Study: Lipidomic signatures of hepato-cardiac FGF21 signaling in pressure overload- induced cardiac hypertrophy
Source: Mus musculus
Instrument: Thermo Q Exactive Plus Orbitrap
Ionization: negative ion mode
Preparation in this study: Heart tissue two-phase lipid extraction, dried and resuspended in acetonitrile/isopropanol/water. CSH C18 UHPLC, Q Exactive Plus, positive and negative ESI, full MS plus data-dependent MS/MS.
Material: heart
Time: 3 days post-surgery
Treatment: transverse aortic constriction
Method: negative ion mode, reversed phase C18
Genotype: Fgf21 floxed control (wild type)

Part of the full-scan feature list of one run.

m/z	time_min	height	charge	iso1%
505.012	14.23	7.4e4	-	-
1033.749	14.23	7.2e4	-	-
305.003	14.23	6.1e4	-	-
259.001	14.24	1.9e5	-	-
519.027	14.24	8.9e4	-	-
268.986	14.24	8.4e4	-	-
581.024	14.24	7.9e4	-	-
597.056	14.24	7.2e4	-	-
445.032	14.24	7.1e4	-	-
826.634	14.26	1.9e5	1	65
337.030	14.26	1.1e5	-	-
784.623	14.26	9.1e4	-	-
212.997	14.26	8.7e4	-	-
527.035	14.26	7.4e4	-	-
449.024	14.26	7.3e4	-	-
236.979	14.26	6.8e4	-	-
619.021	14.26	6.8e4	-	-
245.004	14.26	6.2e4	-	-
247.020	14.26	6.1e4	-	-
513.019	14.26	6.1e4	-	-
293.006	14.26	5.9e4	-	-
348.994	14.26	5.9e4	-	-
222.884	14.27	1.0e5	-	-
1052.770	14.27	1.0e5	1	93
264.991	14.27	8.0e4	-	-
499.021	14.27	7.9e4	-	-
559.041	14.27	7.8e4	-	-
421.012	14.27	7.4e4	-	-
517.031	14.27	7.3e4	-	-
603.029	14.27	7.2e4	-	-
847.664	14.27	6.9e4	-	-
559.022	14.27	6.8e4	-	-
591.028	14.27	6.4e4	-	-
591.047	14.27	6.1e4	-	-
297.017	14.27	6.1e4	-	-
174.998	14.27	5.9e4	-	-
650.610	14.28	1.9e5	-	-
873.680	14.28	1.4e5	-	-
212.997	14.28	6.9e4	-	-
449.007	14.28	6.7e4	-	-
557.025	14.28	6.2e4	-	-
379.021	14.29	6.4e4	-	-
1057.749	14.30	2.2e5	1	71
199.850	14.32	2.2e5	-	-
876.650	14.32	6.5e4	-	-
202.862	14.32	6.0e4	-	-
804.604	14.34	1.1e5	-	-
714.609	14.34	9.8e4	-	-
276.992	14.34	9.1e4	-	-
413.006	14.34	6.3e4	-	-
760.609	14.35	1.6e5	1	43
862.712	14.36	2.3e5	1	26
984.745	14.36	7.8e4	1	84
212.997	14.39	6.5e4	-	-
826.635	14.42	2.1e5	1	46
227.907	14.42	6.2e4	-	-
808.615	14.44	1.3e5	1	63
782.599	14.46	1.0e5	-	-
339.789	14.48	7.6e4	-	-
198.904	14.49	1.4e5	-	-
312.770	14.49	6.8e4	-	-
314.767	14.49	6.3e4	-	-
826.624	14.52	1.7e5	-	-
784.624	14.54	1.6e5	1	52
748.608	14.54	1.5e5	-	-
852.651	14.54	8.3e4	-	-
197.851	14.56	2.1e5	-	-
814.635	14.56	1.6e5	1	40
758.608	14.56	1.5e5	-	-
172.831	14.56	1.2e5	-	-
261.914	14.56	8.3e4	-	-
189.861	14.56	7.7e4	-	-
218.877	14.56	7.5e4	-	-
183.926	14.56	7.1e4	-	-
244.917	14.56	6.7e4	-	-
236.842	14.56	6.3e4	-	-
691.568	14.56	6.1e4	-	-
481.333	14.56	5.9e4	-	-
217.838	14.56	5.9e4	-	-
341.858	14.58	2.6e5	-	-
340.941	14.58	2.6e5	-	-
342.856	14.58	2.6e5	-	-
153.867	14.58	2.3e5	-	-
202.856	14.58	2.3e5	-	-
301.956	14.58	2.3e5	1	20
192.928	14.58	1.6e5	-	-
1054.787	14.58	1.6e5	1	70
217.900	14.58	1.6e5	-	-
609.558	14.58	1.5e5	1	40
1035.765	14.58	1.5e5	1	80
167.833	14.58	1.4e5	-	-
256.906	14.58	1.4e5	-	-
581.527	14.58	1.3e5	1	41
307.905	14.58	1.2e5	-	-
941.522	14.58	1.2e5	-	-
216.846	14.58	1.1e5	-	-
343.853	14.58	1.1e5	-	-
174.828	14.58	1.1e5	-	-
209.822	14.58	1.1e5	-	-
194.853	14.58	1.0e5	-	-
